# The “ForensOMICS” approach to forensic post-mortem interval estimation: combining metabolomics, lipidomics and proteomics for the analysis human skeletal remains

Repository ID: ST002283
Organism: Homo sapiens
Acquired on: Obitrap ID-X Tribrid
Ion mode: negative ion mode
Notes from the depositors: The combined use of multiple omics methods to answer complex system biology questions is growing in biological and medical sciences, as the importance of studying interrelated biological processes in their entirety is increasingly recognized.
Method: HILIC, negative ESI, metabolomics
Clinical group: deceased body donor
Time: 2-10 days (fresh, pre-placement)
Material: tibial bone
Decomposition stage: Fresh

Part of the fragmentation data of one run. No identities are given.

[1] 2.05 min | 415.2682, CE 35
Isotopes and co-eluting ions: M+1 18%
279.2306 999
163.0716 813
105.1035 633
103.9314 705
78.9087 625

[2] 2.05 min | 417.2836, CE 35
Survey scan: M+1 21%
409.2055 215
407.4926 198
380.1114 175
308.0539 208
289.0527 999
188.0105 217
82.8658 240

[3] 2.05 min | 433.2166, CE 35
365.2294 726
351.4069 160
297.2419 999
295.2266 319
277.9947 156
209.1247 141
130.9336 138
112.9853 265
111.0586 135
106.0318 152
81.0813 136

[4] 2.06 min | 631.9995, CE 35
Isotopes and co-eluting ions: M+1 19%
617.0585 559
568.7899 529
469.8899 570
320.2354 524
297.2416 999
281.0823 565
219.1549 523
214.9341 724

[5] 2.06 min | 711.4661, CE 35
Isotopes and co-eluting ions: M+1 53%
711.4722 999
524.6099 188
516.4095 172
441.9367 195
436.0179 186
339.2005 342
255.2331 201
126.1111 187
125.0969 335
111.0906 179
107.0751 168

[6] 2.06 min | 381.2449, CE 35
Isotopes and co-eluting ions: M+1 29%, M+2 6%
381.2462 999
308.7275 34
297.2416 39
295.2268 44
293.3342 44
267.1039 55
253.0893 129
245.9321 39
239.0726 36
215.1857 42
195.2298 31
147.9928 33
96.9594 199

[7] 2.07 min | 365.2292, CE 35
365.2289 352
329.3670 76
297.2420 999
261.8683 70
180.7938 73

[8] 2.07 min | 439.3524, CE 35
227.8466 999
178.1559 778
130.0150 763
111.9278 804
110.9328 947

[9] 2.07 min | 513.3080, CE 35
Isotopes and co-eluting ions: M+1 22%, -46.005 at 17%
513.3082 999
316.9025 72
189.2348 64
96.9597 114

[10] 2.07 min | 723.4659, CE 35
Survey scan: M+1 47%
723.4717 999
682.7033 327
648.3641 289
580.1164 311
477.1292 305
475.9306 315
424.7563 340
391.2159 336
319.2305 780
312.9554 284
303.2260 304
255.2332 366
242.1610 300
162.8615 290
141.9143 280
124.8485 427
107.0378 386
92.8740 321

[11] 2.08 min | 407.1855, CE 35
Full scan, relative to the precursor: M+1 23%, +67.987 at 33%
339.1979 999
183.0110 45

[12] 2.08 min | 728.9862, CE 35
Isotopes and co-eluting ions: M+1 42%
410.3680 176
246.8187 153
193.1445 155
158.9756 999
115.9205 369
112.9853 160
100.9337 944
